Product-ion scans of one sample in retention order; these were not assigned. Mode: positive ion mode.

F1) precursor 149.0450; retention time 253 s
149.045	40
141.825	11
132.061	11
121.039	20
121.028	53
93.037	42
91.058	100
75.027	20
73.047	36
65.039	24
52.968	10

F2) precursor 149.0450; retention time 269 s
149.045	48
121.037	11
121.029	63
93.037	46
91.058	100
75.027	20
73.047	38

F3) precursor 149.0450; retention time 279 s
149.044	56
121.065	15
121.039	23
121.029	66
93.037	52
91.058	100
75.027	23
73.047	41
65.039	31

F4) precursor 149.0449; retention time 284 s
149.045	51
121.039	29
121.029	85
112.096	13
93.037	48
91.058	100
75.027	26
73.047	46
65.039	29
63.073	11

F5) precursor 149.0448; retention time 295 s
149.045	34
121.038	17
121.029	69
93.037	40
91.058	100
75.027	18
73.047	43
65.039	18

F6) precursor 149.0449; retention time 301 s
149.045	53
121.038	13
121.029	64
93.037	37
91.058	100
79.055	11
75.027	20
73.047	40
65.039	21
64.084	10

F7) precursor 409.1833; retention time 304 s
409.182	100
123.043	4
110.034	11
70.066	4

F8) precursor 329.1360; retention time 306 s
329.136	100
265.144	10
237.149	8
220.947	29
205.122	25
177.127	21
170.187	5
98.985	6

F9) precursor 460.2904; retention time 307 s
244.272	3
241.795	3
188.905	4
74.097	100
70.066	4
63.056	4
57.071	11

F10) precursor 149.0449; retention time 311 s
149.045	45
139.846	14
121.029	80
93.070	13
93.037	51
91.058	100
75.027	15
73.047	48
57.011	10

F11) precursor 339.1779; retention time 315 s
339.178	100
330.826	6
321.940	6
99.931	5
98.980	5
70.066	10
54.994	5

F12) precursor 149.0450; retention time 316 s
149.045	47
121.038	14
121.029	67
107.085	12
93.037	42
91.058	100
75.027	27
73.047	35
65.039	12
52.989	11

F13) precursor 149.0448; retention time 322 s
149.045	60
121.039	20
121.029	66
93.037	45
91.058	100
75.027	23
73.047	30
65.039	25

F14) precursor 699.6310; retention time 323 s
332.331	100
240.267	16
91.055	28
58.066	14

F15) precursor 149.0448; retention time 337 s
149.045	62
121.038	15
121.029	81
116.967	14
93.037	54
91.058	100
75.027	25
73.047	43
65.039	33

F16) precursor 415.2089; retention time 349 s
415.209	100
395.142	5
372.063	6
248.150	6
199.058	5

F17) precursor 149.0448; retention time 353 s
149.045	21
121.040	26
121.029	100
111.044	12
93.037	12
91.058	42
73.047	20
65.039	27

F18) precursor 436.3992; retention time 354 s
356.226	5
303.335	7
263.937	6
232.939	5
217.782	36
217.755	28
141.931	5
74.097	100
57.071	13

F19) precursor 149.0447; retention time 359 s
149.045	34
121.039	25
121.028	69
93.037	50
91.058	100
75.875	14
75.027	24
73.047	39
65.039	36

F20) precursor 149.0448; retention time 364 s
149.045	47
121.028	68
93.037	26
91.058	100
73.047	20
65.039	24
58.012	16

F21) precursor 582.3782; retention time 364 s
220.852	23
209.429	4
76.409	3
74.097	100
71.269	4
65.164	4
60.819	3
57.070	12

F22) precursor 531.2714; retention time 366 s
531.271	100
210.084	6
196.083	5
110.111	5

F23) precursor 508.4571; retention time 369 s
499.941	6
456.814	7
74.097	100
57.071	10

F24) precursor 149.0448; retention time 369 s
149.045	42
121.029	75
91.058	100

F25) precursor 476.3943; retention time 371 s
74.097	100
57.071	10

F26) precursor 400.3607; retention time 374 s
327.271	30
303.334	6
217.948	39
109.101	27
81.070	4
74.097	100
67.055	47
57.070	11

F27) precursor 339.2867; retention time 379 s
339.286	100
303.343	4
303.312	4
239.231	3
151.929	3

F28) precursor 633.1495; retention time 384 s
633.150	100
480.467	6
347.240	7
311.295	8
303.339	11
135.062	5

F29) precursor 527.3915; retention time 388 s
527.392	100
439.501	6
303.331	7
276.346	6
266.133	6
71.008	5
70.983	5

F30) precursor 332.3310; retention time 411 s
332.331	100
320.671	4
240.269	36
223.170	6
223.148	7
219.943	21
219.915	7
124.068	4
91.055	86
90.108	4
71.054	4
58.066	31
57.002	5

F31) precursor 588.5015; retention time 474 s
303.329	5
218.053	10
218.026	24
74.097	100
57.071	10

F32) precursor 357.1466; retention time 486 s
357.147	100
224.380	11
224.356	12
166.334	7
89.890	6
71.833	6
57.422	5

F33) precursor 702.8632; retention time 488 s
362.927	5
226.951	100
158.964	71
90.977	73

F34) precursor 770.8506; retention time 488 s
362.925	9
303.314	3
294.938	4
226.951	100
226.926	4
218.844	14
218.817	8
158.964	59
90.977	68

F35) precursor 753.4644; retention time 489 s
753.464	31
437.206	4
423.191	6
216.984	7
198.974	100
176.992	6
124.938	5

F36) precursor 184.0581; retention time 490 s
184.057	11
156.975	11
128.144	8
116.071	100

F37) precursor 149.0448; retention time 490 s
149.045	50
132.907	27
121.029	88
99.116	31
91.058	100
73.047	49
67.030	36

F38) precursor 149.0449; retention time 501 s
149.045	38
121.028	59
93.037	37
91.058	100
82.972	13
75.027	25
74.961	12
73.048	44
72.938	16
65.039	16
61.892	14

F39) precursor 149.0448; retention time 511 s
149.045	58
138.986	25
131.974	19
121.966	14
121.038	19
121.029	72
115.970	43
113.964	25
93.037	63
91.058	100
75.027	22
73.047	43
72.937	22
65.039	20
58.053	15

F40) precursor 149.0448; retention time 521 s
149.045	38
143.927	17
138.986	10
121.029	45
116.966	11
115.970	31
110.127	9
107.906	18
93.037	30
91.058	100
79.949	12
75.027	36
73.047	33
65.039	15

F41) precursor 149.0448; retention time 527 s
149.044	57
143.927	22
125.917	12
121.038	15
121.029	53
116.966	17
115.970	28
107.906	24
93.037	51
91.058	100
75.027	33
73.047	36
65.039	15

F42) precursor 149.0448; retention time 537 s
149.045	50
143.927	18
121.038	10
121.029	34
116.967	19
115.970	25
107.906	16
93.037	33
91.058	100
79.949	12
75.027	18
73.047	45
65.039	12
61.938	8

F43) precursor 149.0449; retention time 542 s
149.045	59
143.927	19
125.917	11
121.029	58
116.966	16
115.970	19
107.906	23
93.037	55
91.058	100
75.027	33
73.048	53
65.039	10

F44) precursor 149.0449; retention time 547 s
149.044	58
143.926	11
138.986	19
121.039	12
121.028	35
116.966	19
115.970	22
107.906	20
97.959	11
93.037	52
91.058	100
80.945	12
75.027	31
73.047	36

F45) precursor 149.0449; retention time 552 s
149.045	60
121.039	13
121.029	44
116.966	18
115.970	29
93.037	66
91.058	100
75.027	33
73.047	51
62.942	10

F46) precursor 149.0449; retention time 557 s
149.044	55
138.986	15
125.917	9
121.038	12
121.028	34
115.970	23
107.906	13
93.037	35
91.058	100
75.027	28
73.047	39

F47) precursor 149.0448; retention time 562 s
149.045	67
121.028	36
116.966	13
115.970	20
93.037	72
91.058	100
89.904	9
79.888	9
75.027	30
73.047	48
65.039	12

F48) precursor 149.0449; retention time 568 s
149.044	49
138.986	10
121.039	12
121.028	31
115.970	19
107.906	8
93.037	49
91.058	100
79.949	15
75.027	27
73.047	42
65.039	10

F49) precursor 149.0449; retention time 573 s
149.045	50
138.986	7
121.039	7
121.029	25
116.966	11
115.971	13
93.037	40
91.058	100
75.027	18
73.047	46
65.039	8

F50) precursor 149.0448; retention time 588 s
149.045	50
133.013	9
121.040	12
121.029	36
116.966	10
115.970	16
93.037	40
91.058	100
75.027	40
73.047	37
67.001	6
65.039	11

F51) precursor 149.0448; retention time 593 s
149.045	46
139.983	8
138.986	8
121.065	10
121.038	8
121.029	31
116.967	9
115.970	13
93.037	49
91.058	100
75.027	27
73.047	45
65.039	8

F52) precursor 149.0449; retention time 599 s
149.045	52
121.028	36
116.967	11
115.971	19
93.037	43
91.058	100
75.027	24
73.047	57
65.039	11

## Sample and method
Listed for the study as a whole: Botrytis cinerea, Bacillus subtilis
MS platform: Q Exactive HF
Preparation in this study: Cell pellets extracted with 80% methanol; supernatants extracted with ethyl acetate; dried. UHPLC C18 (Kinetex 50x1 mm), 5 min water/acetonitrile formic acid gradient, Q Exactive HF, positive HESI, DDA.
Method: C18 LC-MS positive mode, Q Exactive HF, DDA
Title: Botrytis-Bacillus - Interaction
Tags: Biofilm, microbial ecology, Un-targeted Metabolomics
